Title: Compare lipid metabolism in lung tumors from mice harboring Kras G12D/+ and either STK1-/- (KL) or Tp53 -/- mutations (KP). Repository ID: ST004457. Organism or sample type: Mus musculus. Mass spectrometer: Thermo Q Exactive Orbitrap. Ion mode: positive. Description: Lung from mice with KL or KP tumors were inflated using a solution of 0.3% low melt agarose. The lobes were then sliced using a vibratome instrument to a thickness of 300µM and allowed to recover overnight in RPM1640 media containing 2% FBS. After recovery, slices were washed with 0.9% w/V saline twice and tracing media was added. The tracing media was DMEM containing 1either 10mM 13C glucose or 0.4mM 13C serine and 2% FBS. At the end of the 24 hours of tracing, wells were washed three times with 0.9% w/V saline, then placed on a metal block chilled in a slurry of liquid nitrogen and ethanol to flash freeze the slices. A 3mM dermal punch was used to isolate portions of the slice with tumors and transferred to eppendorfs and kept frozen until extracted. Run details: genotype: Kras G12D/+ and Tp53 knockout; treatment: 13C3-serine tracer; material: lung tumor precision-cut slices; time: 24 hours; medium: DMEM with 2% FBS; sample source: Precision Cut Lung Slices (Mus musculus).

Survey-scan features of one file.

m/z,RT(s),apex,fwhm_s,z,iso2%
1535.175,720,9.1e5,4,1,-
1512.098,720,8.8e5,5,1,-
874.785,720,7.6e5,8,1,-
882.754,720,6.1e5,6,-,-
1530.144,721,3.0e6,6,1,43
867.816,721,2.0e6,9,-,-
1483.051,721,1.6e6,9,1,40
712.528,721,1.2e6,5,1,-
750.596,721,1.1e6,6,-,-
789.546,721,9.3e5,9,-,-
1546.160,721,8.3e5,3,-,-
823.748,721,8.1e5,8,-,-
607.390,721,6.5e5,3,-,-
1205.779,721,6.3e5,4,-,-
878.799,721,6.2e5,6,-,-
551.503,721,6.0e5,6,-,-
927.811,721,4.9e6,8,1,31
750.543,721,2.0e6,5,1,-
1777.036,721,1.6e6,6,-,-
831.570,721,1.5e6,5,-,-
953.826,721,9.4e5,6,-,-
1571.171,721,9.1e5,6,-,-
887.789,721,7.7e5,5,-,-
830.635,721,5.8e5,4,-,-
549.487,721,5.3e5,5,-,-
815.992,722,3.1e6,4,2,-
1551.115,722,2.2e6,5,1,-
816.573,722,1.3e6,9,-,-
1532.066,722,9.7e5,5,1,-
812.697,722,6.2e5,4,-,-
889.021,722,4.0e6,4,2,-
859.653,722,3.7e6,5,1,18
1474.123,722,3.5e6,7,1,-
704.522,722,3.1e6,6,1,-
719.605,722,2.8e6,5,1,17
749.578,722,2.5e6,6,-,-
625.518,722,2.0e6,5,1,-
788.520,722,1.6e6,6,1,-
1508.062,722,1.6e6,6,1,48
814.559,722,1.5e6,7,1,-
897.773,722,1.4e6,7,-,-
1498.125,722,1.3e6,6,1,-
906.791,722,1.2e6,6,1,-
829.502,722,1.2e6,4,-,-
836.543,722,1.2e6,9,-,-
731.541,722,1.0e6,7,-,-
860.314,722,7.5e5,5,2,-
734.966,722,7.2e5,4,-,-
1422.089,722,5.8e5,4,-,-
725.685,722,5.3e5,4,-,-
920.769,723,4.0e6,6,1,21
846.754,723,3.8e6,8,1,25
1265.846,723,2.6e6,4,1,-
902.029,723,1.7e6,4,2,-
1778.039,723,1.5e6,5,1,-
601.519,723,1.4e6,6,1,-
1630.978,723,1.1e6,5,1,-
544.457,723,1.0e6,4,-,-
886.785,723,9.9e5,7,-,-
603.534,723,9.7e5,6,-,-
839.554,723,8.7e5,9,1,-
780.589,723,8.1e5,4,-,-
994.785,723,8.1e5,7,1,-
1432.075,723,7.1e5,3,-,-
577.519,723,6.3e5,8,-,-
737.530,723,6.0e5,4,-,-
776.559,723,5.9e5,3,-,-
728.521,723,5.6e5,2,-,-
868.642,723,5.3e5,5,-,-
714.619,723,3.9e6,6,-,-
657.235,723,2.3e6,6,1,-
974.750,723,1.5e6,6,-,-
1435.129,723,1.2e6,3,-,-
1432.112,723,1.2e6,4,1,-
1462.123,723,1.1e6,4,1,61
970.785,723,1.1e6,6,-,-
1194.818,723,1.1e6,4,1,-
890.526,723,1.0e6,4,-,-
951.819,723,9.8e5,7,-,-
954.829,723,7.0e5,6,-,-
946.777,724,4.3e6,6,1,-
858.600,724,4.1e6,6,1,21
738.540,724,1.9e6,4,1,-
828.999,724,1.2e6,4,-,-
755.540,724,1.2e6,5,-,-
868.820,724,1.1e6,6,-,-
523.600,724,1.1e6,8,-,-
1291.862,724,7.9e5,3,1,-
724.681,724,7.8e5,7,-,-
700.528,724,7.7e5,7,1,-
796.631,724,7.4e5,5,-,-
974.817,724,6.2e5,4,1,-
1574.153,724,2.3e6,3,1,82
1570.167,724,2.2e6,10,-,-
1549.143,724,1.5e6,3,-,-
774.592,724,1.4e6,2,-,-
1335.852,724,1.3e6,4,-,-
740.555,724,1.1e6,2,-,-
752.557,724,9.4e5,4,-,-
1522.120,724,9.4e5,3,1,-
1480.129,725,3.5e6,5,1,39
728.603,725,1.6e6,4,-,-
1532.104,725,1.3e6,6,1,-
779.542,725,7.8e5,5,-,-
1426.118,725,7.6e5,3,-,-
1436.140,725,6.6e5,3,-,-
676.527,725,2.8e6,8,1,-
1474.082,725,1.9e6,4,-,-
1556.151,725,9.3e5,4,-,-
1476.096,726,4.6e6,4,1,-
1408.074,726,3.0e6,4,1,51
1550.150,726,1.2e6,4,1,-
1465.170,726,3.9e6,4,1,46
778.535,726,1.8e6,8,-,-
1441.102,726,1.4e6,7,-,-
1485.157,727,9.1e5,6,-,-
1112.842,728,7.8e5,5,-,-
607.509,728,1.5e6,2,-,-
1474.152,728,1.2e6,4,-,-
610.183,729,3.1e6,5,1,31
1496.048,729,2.3e6,5,1,-
770.510,729,1.8e6,7,-,-
1488.103,730,1.2e6,3,-,-
1426.085,730,1.9e6,4,1,83
1533.151,730,1.1e6,4,1,-
1506.146,731,2.6e6,6,1,-
794.625,731,1.9e6,5,-,-
551.503,731,1.0e6,4,-,-
754.537,731,4.5e6,5,1,-
1515.094,731,1.6e6,6,-,-
1438.120,731,1.5e6,4,1,-
925.805,731,1.2e6,9,-,-
1417.047,731,9.3e5,4,-,-
1491.103,732,2.7e6,6,-,-
1499.066,732,1.8e6,5,-,-
1480.072,732,1.5e6,5,-,-
1550.150,732,1.3e6,7,-,-
703.574,732,4.8e6,5,-,-
1456.072,732,2.0e6,3,-,-
609.524,732,1.1e6,12,-,-
559.508,732,9.9e5,8,-,-
765.524,732,9.2e5,13,-,-
1434.090,733,4.9e6,4,1,38
583.508,733,4.2e6,5,1,-
816.589,733,4.1e6,6,1,-
746.508,733,4.1e6,6,1,-
1479.156,733,5.0e6,5,1,-
730.537,733,3.0e6,6,1,-
669.334,733,2.8e6,4,1,-
1498.060,733,2.0e6,5,-,-
822.600,733,1.6e6,8,-,-
1516.118,733,1.2e6,7,-,-
553.568,734,5.3e6,5,1,10
1508.104,734,4.8e6,7,1,-
1535.121,734,1.9e6,7,-,-
1536.169,734,1.8e6,3,1,-
1500.074,734,1.7e6,3,-,-
1506.091,734,1.3e6,8,-,-
1551.154,734,1.2e6,7,-,-
722.511,734,1.0e6,5,-,-
971.788,734,1.0e6,13,-,-
1400.044,734,8.2e5,4,-,-
765.614,734,6.0e5,5,-,-
896.770,734,9.7e5,5,-,-
1552.167,735,3.8e6,7,1,-
571.578,735,3.8e6,5,1,-
1525.180,735,1.3e6,4,-,-
546.524,735,1.1e6,7,-,-
1512.172,735,1.1e6,3,1,-
1534.118,735,2.3e6,6,-,-
1427.064,735,2.2e6,5,1,-
586.527,735,1.8e6,5,-,-
1578.183,735,1.8e6,7,1,-
1418.058,735,9.0e5,6,1,-
1466.056,735,8.8e5,5,-,-
723.513,735,6.6e5,8,-,-
1462.113,736,5.1e6,7,1,27
1476.072,736,3.3e6,9,1,-
1442.058,736,2.9e6,6,1,-
1481.125,736,1.7e6,7,1,-
585.499,736,7.1e5,6,-,-
1452.067,736,3.7e6,7,1,-
564.534,736,1.3e6,5,-,-
798.540,736,1.3e6,6,-,-
1444.071,737,4.2e6,6,1,36
1468.073,737,2.3e6,4,1,-
578.522,737,1.4e6,7,-,-
1420.070,737,9.4e5,5,-,-
1467.062,737,9.0e5,6,-,-
741.525,737,1.9e6,16,-,-
1537.138,737,1.8e6,9,-,-
1452.101,737,1.7e6,6,-,-
1501.084,737,1.2e6,7,-,-
1436.066,737,1.1e6,5,1,86
767.626,737,6.0e5,3,-,-
585.524,738,2.9e6,6,-,-
773.528,738,9.7e5,6,-,-
561.524,738,8.0e5,6,-,-
610.527,738,5.4e5,6,-,-
577.519,738,3.4e6,8,-,-
732.625,738,6.5e5,4,-,-
1554.182,739,4.2e6,6,1,-
1508.164,739,2.6e6,4,1,49
1453.103,739,2.1e6,5,1,-
556.493,739,1.6e6,4,1,-
1536.132,739,1.5e6,11,-,-
970.785,739,1.5e6,11,-,-
788.675,739,9.6e5,5,-,-
814.614,739,9.0e5,4,-,-
688.527,739,2.0e6,7,1,-
788.543,739,7.4e5,10,1,-
906.820,739,6.4e5,8,-,-
730.574,740,2.8e6,6,1,-
521.456,740,1.7e6,5,1,-
1558.120,740,1.4e6,4,1,95
1483.150,740,9.8e5,9,-,-
875.709,740,9.1e5,4,-,-
741.670,740,6.3e5,6,-,-
522.524,740,6.0e5,4,-,-
1563.207,741,1.2e6,5,1,48
822.745,741,1.1e6,4,-,-
950.729,741,5.6e5,4,-,-
820.738,741,4.1e6,16,-,-
1552.126,741,3.0e6,4,1,-
907.793,741,2.2e6,13,1,-
1513.137,741,2.1e6,8,1,-
780.553,741,1.5e6,8,-,-
1587.154,741,1.4e6,3,-,-
927.812,741,1.3e6,5,1,-
645.488,741,1.2e6,4,1,-
1628.200,741,1.0e6,4,-,-
1586.150,741,8.3e5,5,-,-
697.591,741,7.6e5,7,-,-
523.378,741,5.4e5,5,-,-
1568.162,742,4.7e6,5,1,-
798.600,742,3.0e6,8,1,-
1626.145,742,1.8e6,4,1,63
1511.082,742,1.1e6,2,-,-
1537.191,742,9.7e5,5,-,-
827.654,742,9.4e5,7,1,-
577.425,742,9.3e5,3,-,-
836.543,742,8.5e5,12,-,-
1539.152,742,7.8e5,7,-,-
691.546,742,7.1e5,8,-,-
773.613,742,6.5e5,3,-,-
549.487,742,5.7e5,7,-,-
1547.181,742,5.6e6,9,1,-
856.581,742,2.9e6,4,1,-
651.534,742,2.7e6,6,1,-
1668.194,742,2.1e6,3,1,51
630.509,742,1.9e6,5,1,-
804.591,742,1.8e6,5,1,-
817.610,742,1.7e6,6,-,-
802.624,742,1.6e6,6,-,-
994.785,742,1.5e6,13,1,-
1516.072,742,1.5e6,4,1,-
1542.088,742,1.3e6,4,1,105
1604.198,742,9.6e5,7,-,-
713.550,742,9.5e5,5,-,-
605.550,742,9.3e5,10,-,-
949.725,742,9.2e5,6,-,-
1583.178,742,9.0e5,3,-,-
840.574,742,8.2e5,14,-,-
535.378,742,7.9e5,6,-,-
797.588,742,7.4e5,4,-,-
603.440,742,7.4e5,8,-,-
1592.163,742,7.3e5,4,1,-
895.757,742,7.3e5,5,-,-
680.524,742,7.3e5,4,-,-
575.503,742,5.7e5,8,-,-
732.590,743,4.5e6,6,1,-
1526.113,743,2.1e6,5,1,-
778.563,743,1.1e6,9,-,-
838.612,743,1.1e6,3,-,-
762.543,743,5.5e6,7,1,-
1518.087,743,2.3e6,5,1,66
814.534,743,2.2e6,4,1,-
1584.097,743,2.0e6,3,1,77
1580.197,743,1.2e6,8,1,-
1562.148,743,9.9e5,7,1,-
777.618,743,9.2e5,10,-,-
910.632,743,8.1e5,2,-,-
552.534,743,7.6e5,5,-,-
705.562,743,7.2e5,6,-,-
863.789,743,6.2e5,4,-,-
1644.193,744,3.7e6,4,1,60
800.558,744,1.4e6,5,1,-
1549.186,744,1.3e6,9,-,-
534.524,744,1.1e6,5,-,-
1339.873,744,1.0e6,2,-,-
860.805,744,8.1e5,7,-,-
841.576,744,6.3e5,5,-,-
832.582,744,5.1e6,6,1,-
1602.145,744,4.1e6,4,1,76
1558.174,744,1.8e6,4,1,-
731.691,744,1.8e6,12,1,-
1538.148,744,1.4e6,5,-,-
1311.850,744,1.2e6,5,1,52
1504.125,744,1.1e6,7,1,-
1584.186,744,5.8e5,4,-,-
813.769,744,5.7e5,4,-,-
1560.097,745,4.3e6,4,1,55
1534.178,745,1.9e6,6,1,-
772.566,745,3.3e6,6,1,-
1337.866,745,2.5e6,8,-,-
627.511,745,8.0e5,5,-,-
780.590,746,3.5e6,7,1,-
1494.088,746,3.0e6,5,1,-
772.612,746,2.7e6,12,-,-
1466.151,746,2.5e6,7,1,-
1552.170,746,2.4e6,5,1,-
860.616,746,2.2e6,6,1,-
1492.073,746,1.4e6,8,1,-
1516.126,746,1.1e6,5,1,-
1560.188,746,1.1e6,10,-,-
627.534,746,5.3e6,8,1,-
830.510,746,1.0e6,6,-,-
822.627,746,1.0e6,7,-,-
1444.110,746,8.7e5,4,-,-
815.556,746,5.6e5,4,-,-
703.574,747,4.7e6,2,-,-
1478.153,747,4.1e6,8,1,-
790.535,747,3.5e6,9,1,-
1502.113,747,2.5e6,6,1,-
1492.128,747,2.1e6,3,1,-
806.605,747,8.8e5,9,-,-
1501.140,747,8.0e5,4,-,-
1525.139,747,7.2e5,6,-,-
1527.219,747,6.3e5,5,-,-
1506.091,747,5.6e5,4,-,-
1450.120,747,1.0e6,9,-,-
1476.136,747,8.5e5,8,1,-
603.511,747,8.3e5,7,-,-
767.606,747,6.2e5,6,-,-
604.522,747,5.8e5,4,-,-
1462.120,748,5.5e6,5,1,-
603.535,748,4.1e6,7,1,-
1531.148,748,3.1e6,6,1,23
1338.870,748,1.8e6,10,-,-
512.197,748,1.5e6,7,-,-
818.568,748,1.2e6,4,1,-
1489.099,748,1.1e6,5,-,-
606.509,748,1.1e6,6,-,-
1294.880,748,7.2e5,3,-,-
743.541,748,7.1e5,3,-,-
773.616,748,6.0e5,4,-,-
678.532,748,2.1e6,4,-,-
903.037,748,1.6e6,6,2,-
886.631,748,1.4e6,6,1,-
1445.077,748,1.3e6,4,-,-
1468.162,748,1.1e6,6,-,-
1394.096,748,1.0e6,6,1,-
1444.073,748,8.3e5,6,-,-
824.555,748,5.4e5,3,-,-
1488.135,749,4.4e6,9,-,-
1443.099,749,7.3e5,6,-,-
756.531,749,7.2e5,7,-,-
841.650,749,5.8e5,4,-,-
830.007,749,1.3e6,7,-,-
756.590,749,1.1e6,10,1,-
742.619,749,6.7e5,10,-,-
772.703,749,6.7e5,8,-,-
582.509,750,4.7e6,7,1,-
547.472,750,3.6e6,7,1,-
1464.129,750,3.4e6,6,1,-
1293.876,750,8.3e5,6,-,-
1531.188,750,3.6e6,8,1,-
1480.164,750,2.5e6,13,-,-
714.544,750,2.4e6,4,1,-
769.692,750,1.2e6,9,-,-
773.705,750,9.7e5,9,1,-
1565.224,750,8.2e5,5,1,-
1519.149,750,7.4e5,2,-,-
1396.107,750,7.2e5,4,-,-
537.535,751,4.1e6,6,1,-
1492.166,751,9.1e5,5,1,-
1445.115,751,7.0e5,8,-,-
535.508,751,5.2e5,5,-,-
1454.148,752,4.2e6,8,1,43
829.678,752,3.3e6,7,1,17
656.524,752,3.2e6,5,1,12
782.605,752,2.3e6,5,1,-
1497.198,752,1.1e6,7,1,-
816.549,752,1.0e6,8,-,-
771.699,752,8.3e5,15,-,-
1563.117,752,6.4e5,4,1,-
678.544,752,4.0e6,5,1,-
902.807,752,3.4e6,21,-,-
764.676,752,3.4e6,13,1,-
1489.138,752,2.6e6,10,1,-
764.559,752,2.3e6,8,1,-
1554.185,752,2.3e6,6,1,90
1499.211,752,2.2e6,5,1,32
771.636,752,1.8e6,6,-,-
1513.142,752,1.2e6,9,-,-
1494.183,752,1.1e6,6,-,-
908.797,752,8.8e5,24,-,-
1624.212,752,8.8e5,10,-,-
748.981,752,7.2e5,5,-,-
759.609,752,7.2e5,7,-,-
